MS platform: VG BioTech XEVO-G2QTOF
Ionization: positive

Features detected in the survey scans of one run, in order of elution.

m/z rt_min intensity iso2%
256.917 8.50 3.8e2 -
90.501 8.51 4.8e2 -
110.525 8.51 3.4e2 -
140.996 8.51 5.2e2 -
284.910 8.52 3.5e2 -
143.960 8.52 3.5e2 -
141.960 8.53 5.8e2 -
113.964 8.53 3.5e2 -
112.518 8.53 5.4e2 -
110.523 8.53 3.8e2 -
169.981 8.53 3.2e2 -
171.148 8.54 3.4e2 -
91.502 8.54 4.8e2 -
90.501 8.54 3.4e2 -
186.983 8.54 6.7e2 -
182.985 8.55 6.2e2 -
169.977 8.55 4.7e2 -
282.910 8.56 3.7e2 -
128.952 8.57 4.9e2 -
113.965 8.57 4.1e2 -
241.882 8.57 3.6e2 -
99.512 8.57 4.0e2 -
116.072 8.58 3.2e2 -
154.988 8.58 3.6e2 -
223.990 8.58 3.4e2 -
90.501 8.59 6.5e2 -
102.129 8.59 5.3e2 -
116.071 8.59 4.9e2 -
141.958 8.59 5.8e2 -
284.911 8.59 5.0e2 -
186.984 8.60 5.0e2 -
354.278 8.60 3.5e2 -
182.964 8.60 4.3e2 -
91.501 8.61 6.1e2 -
367.149 8.61 5.4e2 -
169.978 8.61 4.3e2 -
199.990 8.61 3.9e2 -
223.987 8.62 3.7e2 -
140.993 8.62 3.5e2 -
128.951 8.62 4.9e2 -
241.884 8.63 5.6e2 -
353.270 8.63 7.5e2 -
158.004 8.63 3.4e2 -
130.967 8.63 6.0e2 -
140.998 8.64 4.3e2 -
111.117 8.64 4.3e2 -
243.884 8.64 3.6e2 -
137.989 8.64 3.6e2 -
284.914 8.64 4.5e2 -
140.995 8.64 6.2e2 -
367.152 8.64 4.2e2 -
91.504 8.65 7.2e2 -
284.910 8.66 4.8e2 -
158.001 8.66 3.4e2 -
116.071 8.66 3.7e2 -
141.960 8.67 6.6e2 -
353.264 8.67 4.2e2 -
182.986 8.67 7.1e2 -
111.117 8.67 4.8e2 -
113.962 8.67 3.9e2 -
195.994 8.68 3.3e2 -
131.532 8.68 4.3e2 -
158.005 8.68 3.8e2 -
98.513 8.69 3.4e2 -
186.982 8.69 7.1e2 -
156.992 8.69 3.6e2 -
102.128 8.70 4.5e2 -
284.914 8.71 4.2e2 -
110.522 8.71 5.8e2 -
158.002 8.71 3.9e2 -
223.989 8.71 4.1e2 -
199.992 8.71 3.4e2 -
241.888 8.72 3.8e2 -
140.996 8.72 4.5e2 -
91.502 8.72 4.4e2 -
141.984 8.73 6.2e2 -
284.911 8.73 4.7e2 -
241.883 8.73 3.4e2 -
241.887 8.74 4.4e2 -
99.513 8.75 3.6e2 -
223.991 8.75 3.5e2 -
518.327 8.76 4.0e2 -
130.967 8.76 7.4e2 -
169.979 8.76 4.6e2 -
171.993 8.77 3.4e2 -
284.908 8.77 3.9e2 -
165.985 8.78 3.6e2 -
91.502 8.78 5.4e2 -
156.991 8.78 3.7e2 -
241.887 8.78 4.1e2 -
182.960 8.78 3.3e2 -
154.991 8.79 3.9e2 -
158.003 8.80 3.7e2 -
186.982 8.80 6.9e2 -
99.514 8.81 3.3e2 -
141.984 8.81 6.4e2 -
156.990 8.81 3.4e2 -
154.990 8.81 4.5e2 -
90.498 8.81 4.0e2 -
284.911 8.81 5.7e2 -
98.513 8.81 4.0e2 -
140.996 8.82 6.2e2 -
143.959 8.82 3.8e2 -
109.523 8.82 3.4e2 -
186.980 8.82 6.3e2 -
182.986 8.82 5.7e2 -
143.961 8.86 4.6e2 -
181.121 8.86 3.4e2 -
115.966 8.86 3.6e2 -
182.965 8.86 3.3e2 -
141.962 8.87 4.3e2 -
169.978 8.87 3.3e2 -
182.961 8.87 4.1e2 -
102.129 8.88 5.3e2 -
241.884 8.88 4.0e2 -
143.959 8.89 4.0e2 -
112.523 8.90 3.3e2 -
171.150 8.90 3.8e2 -
195.994 8.90 3.5e2 -
141.960 8.90 5.2e2 -
282.910 8.90 3.3e2 -
89.510 8.91 5.0e2 -
91.501 8.91 3.7e2 -
223.988 8.92 4.1e2 -
284.916 8.92 3.7e2 -
131.534 8.92 4.5e2 -
241.885 8.93 3.9e2 -
476.278 8.93 3.2e2 -
91.504 8.93 6.5e2 -
116.073 8.94 3.3e2 -
143.960 8.94 4.3e2 -
241.886 8.94 3.3e2 -
115.966 8.94 3.2e2 -
182.988 8.94 5.0e2 -
140.997 8.95 5.1e2 -
243.887 8.95 4.5e2 -
182.963 8.95 3.4e2 -
518.326 8.96 4.4e2 -
182.986 8.96 6.9e2 -
518.332 8.96 3.6e2 -
156.991 8.96 3.5e2 -
91.501 8.97 7.1e2 -
169.978 8.97 3.8e2 -
98.513 8.97 3.3e2 -
99.513 8.97 4.1e2 -
140.993 8.98 4.4e2 -
110.521 8.98 3.9e2 -
284.912 8.98 5.4e2 -
128.954 8.98 5.2e2 -
182.986 8.99 6.5e2 -
130.968 8.99 4.7e2 -
140.997 9.00 5.4e2 -
182.962 9.01 4.0e2 -
241.887 9.02 4.3e2 -
102.129 9.02 3.8e2 -
154.991 9.02 4.4e2 -
284.913 9.03 5.2e2 -
160.985 9.03 3.5e2 -
243.887 9.03 3.8e2 -
116.072 9.03 4.3e2 -
223.990 9.04 3.7e2 -
128.953 9.05 5.1e2 -
131.535 9.05 3.8e2 -
130.971 9.05 3.3e2 -
284.910 9.07 4.7e2 -
154.991 9.07 3.3e2 -
286.910 9.07 3.3e2 -
131.533 9.07 3.5e2 -
91.503 9.08 6.0e2 -
156.992 9.08 4.4e2 -
99.513 9.08 4.7e2 -
223.992 9.09 3.7e2 -
98.513 9.09 3.3e2 -
90.498 9.10 4.1e2 -
130.967 9.10 4.0e2 -
241.884 9.10 3.6e2 -
102.129 9.10 4.6e2 -
154.989 9.10 3.4e2 -
169.978 9.10 3.6e2 -
182.986 9.11 4.8e2 -
131.535 9.11 4.0e2 -
116.072 9.11 4.0e2 -
98.513 9.11 3.6e2 -
91.501 9.12 3.9e2 -
142.991 9.12 3.4e2 -
90.501 9.13 6.6e2 -
130.967 9.13 3.5e2 -
195.994 9.14 3.5e2 -
223.990 9.15 5.3e2 -
131.535 9.15 3.9e2 -
182.965 9.15 3.7e2 -
241.889 9.16 4.4e2 -
115.964 9.16 4.6e2 -
169.982 9.16 3.5e2 -
116.072 9.16 5.5e2 -
140.995 9.16 5.1e2 -
110.521 9.16 3.9e2 -
98.513 9.16 3.7e2 -
243.886 9.16 3.6e2 -
397.387 9.17 4.2e2 -
